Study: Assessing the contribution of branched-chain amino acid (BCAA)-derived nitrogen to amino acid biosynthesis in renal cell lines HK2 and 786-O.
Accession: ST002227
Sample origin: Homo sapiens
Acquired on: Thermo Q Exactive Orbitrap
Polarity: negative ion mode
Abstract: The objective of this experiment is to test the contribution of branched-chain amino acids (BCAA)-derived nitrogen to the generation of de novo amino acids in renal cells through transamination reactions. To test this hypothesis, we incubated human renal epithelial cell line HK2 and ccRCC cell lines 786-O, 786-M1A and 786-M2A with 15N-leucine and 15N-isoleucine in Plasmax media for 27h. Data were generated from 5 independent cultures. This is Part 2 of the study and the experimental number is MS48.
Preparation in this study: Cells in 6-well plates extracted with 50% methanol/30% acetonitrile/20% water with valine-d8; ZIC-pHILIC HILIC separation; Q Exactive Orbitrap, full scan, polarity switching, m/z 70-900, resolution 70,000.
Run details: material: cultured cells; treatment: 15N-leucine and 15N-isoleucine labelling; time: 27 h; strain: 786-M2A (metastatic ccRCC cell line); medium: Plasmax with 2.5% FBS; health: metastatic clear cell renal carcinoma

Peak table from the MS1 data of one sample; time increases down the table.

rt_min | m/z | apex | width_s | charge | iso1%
15.55 | 117.928 | 2.8e5 | 48 | - | -
15.62 | 85.029 | 2.1e5 | 20 | - | -
15.66 | 156.943 | 6.1e5 | 18 | - | -
15.68 | 157.123 | 9.2e5 | 16 | - | -
15.68 | 80.917 | 2.6e5 | 61 | - | -
15.68 | 115.003 | 1.2e5 | 58 | - | -
15.71 | 125.900 | 1.6e5 | 11 | - | -
15.71 | 346.844 | 1.2e5 | 142 | - | -
15.75 | 129.092 | 5.6e5 | 13 | - | -
15.75 | 144.975 | 4.7e5 | 39 | - | -
15.77 | 105.936 | 7.6e5 | 61 | - | -
15.77 | 102.056 | 2.4e5 | 36 | - | -
15.77 | 96.977 | 2.4e5 | 79 | - | -
15.77 | 89.024 | 2.2e5 | 89 | - | -
15.77 | 96.985 | 6.9e4 | 200 | - | -
15.79 | 98.024 | 2.6e5 | 22 | - | -
15.79 | 125.900 | 1.8e5 | 26 | - | -
15.81 | 129.055 | 1.7e5 | 36 | - | -
15.81 | 99.926 | 1.3e5 | 89 | - | -
15.83 | 85.029 | 2.2e5 | 19 | - | -
15.83 | 78.959 | 2.1e5 | 6 | - | -
15.86 | 157.123 | 9.5e5 | 9 | - | -
15.86 | 84.009 | 6.5e5 | 5 | - | -
15.86 | 156.942 | 6.3e5 | 14 | - | -
15.86 | 78.919 | 1.8e5 | 65 | - | -
15.88 | 94.993 | 5.4e5 | 36 | - | -
16.07 | 98.024 | 2.5e5 | 9 | - | -
16.07 | 78.959 | 1.9e5 | 32 | - | -
16.07 | 268.739 | 5.2e4 | 144 | - | -
16.09 | 138.019 | 4.9e5 | 84 | - | -
16.11 | 121.029 | 6.9e5 | 62 | - | -
16.11 | 129.092 | 5.5e5 | 18 | - | -
16.11 | 76.970 | 2.1e5 | 44 | - | -
16.13 | 157.123 | 9.5e5 | 15 | - | -
16.13 | 115.040 | 2.2e5 | 19 | - | -
16.16 | 294.179 | 5.6e4 | 197 | - | -
16.22 | 105.936 | 7.3e5 | 12 | - | -
16.24 | 452.808 | 5.9e4 | 84 | - | -
16.26 | 98.024 | 2.4e5 | 12 | - | -
16.28 | 156.943 | 7.2e5 | 27 | - | -
16.28 | 125.900 | 1.9e5 | 17 | - | -
16.31 | 115.003 | 1.1e5 | 49 | - | -
16.33 | 94.993 | 6.8e5 | 19 | - | -
16.35 | 83.036 | 6.3e4 | 163 | - | -
16.35 | 388.833 | 5.5e4 | 107 | - | -
16.37 | 157.123 | 9.4e5 | 23 | - | -
16.37 | 85.029 | 2.4e5 | 40 | - | -
16.37 | 212.834 | 6.8e4 | 131 | - | -
16.39 | 129.092 | 5.6e5 | 15 | - | -
16.41 | 84.009 | 6.2e5 | 48 | - | -
16.41 | 102.056 | 2.5e5 | 88 | - | -
16.41 | 125.900 | 1.7e5 | 26 | - | -
16.43 | 78.919 | 2.0e5 | 78 | - | -
16.43 | 164.939 | 6.4e4 | 134 | - | -
16.48 | 156.943 | 8.2e5 | 10 | - | -
16.48 | 172.969 | 9.0e4 | 100 | - | -
16.50 | 129.055 | 1.8e5 | 54 | - | -
16.50 | 78.959 | 1.6e5 | 6 | - | -
16.52 | 190.918 | 7.6e4 | 121 | - | -
16.54 | 94.993 | 6.8e5 | 8 | - | -
16.54 | 146.965 | 6.7e5 | 106 | - | -
16.56 | 256.890 | 9.1e4 | 130 | - | -
16.58 | 89.024 | 2.5e5 | 73 | - | -
16.60 | 341.868 | 7.5e4 | 50 | - | -
16.63 | 156.942 | 8.0e5 | 9 | - | -
16.67 | 105.936 | 7.9e5 | 23 | - | -
16.67 | 129.092 | 5.5e5 | 13 | - | -
16.67 | 196.866 | 1.5e5 | 169 | - | -
16.73 | 157.123 | 9.3e5 | 9 | - | -
16.78 | 129.092 | 5.3e5 | 9 | - | -
16.78 | 78.959 | 1.7e5 | 19 | - | -
16.80 | 144.975 | 6.8e5 | 8 | 1 | 4
16.80 | 95.980 | 3.1e5 | 54 | - | -
16.80 | 125.900 | 1.8e5 | 10 | - | -
16.82 | 94.993 | 7.4e5 | 17 | - | -
16.82 | 85.029 | 2.4e5 | 24 | - | -
16.84 | 98.024 | 2.4e5 | 15 | - | -
16.84 | 76.970 | 1.8e5 | 13 | - | -
16.86 | 281.150 | 1.4e5 | 214 | 1 | 18
16.90 | 117.928 | 3.1e5 | 59 | - | -
16.90 | 115.040 | 2.2e5 | 68 | - | -
16.95 | 94.964 | 1.1e5 | 195 | - | -
16.97 | 146.965 | 7.6e5 | 23 | - | -
16.97 | 76.970 | 1.9e5 | 10 | - | -
16.97 | 125.900 | 1.9e5 | 10 | - | -
16.97 | 308.882 | 6.7e4 | 45 | - | -
16.99 | 105.936 | 7.8e5 | 26 | - | -
16.99 | 414.846 | 5.9e4 | 44 | - | -
17.01 | 80.012 | 2.8e5 | 142 | - | -
17.01 | 255.900 | 6.3e4 | 19 | - | -
17.03 | 129.092 | 5.5e5 | 12 | - | -
17.05 | 157.123 | 9.3e5 | 17 | - | -
17.05 | 134.961 | 2.3e5 | 219 | - | -
17.05 | 129.055 | 1.9e5 | 36 | - | -
17.08 | 121.029 | 6.7e5 | 70 | - | -
17.10 | 156.942 | 1.0e6 | 26 | - | -
17.10 | 116.079 | 1.6e5 | 132 | - | -
17.10 | 99.926 | 9.9e4 | 17 | - | -
17.10 | 139.975 | 5.2e4 | 68 | - | -
17.12 | 94.993 | 8.8e5 | 18 | - | -
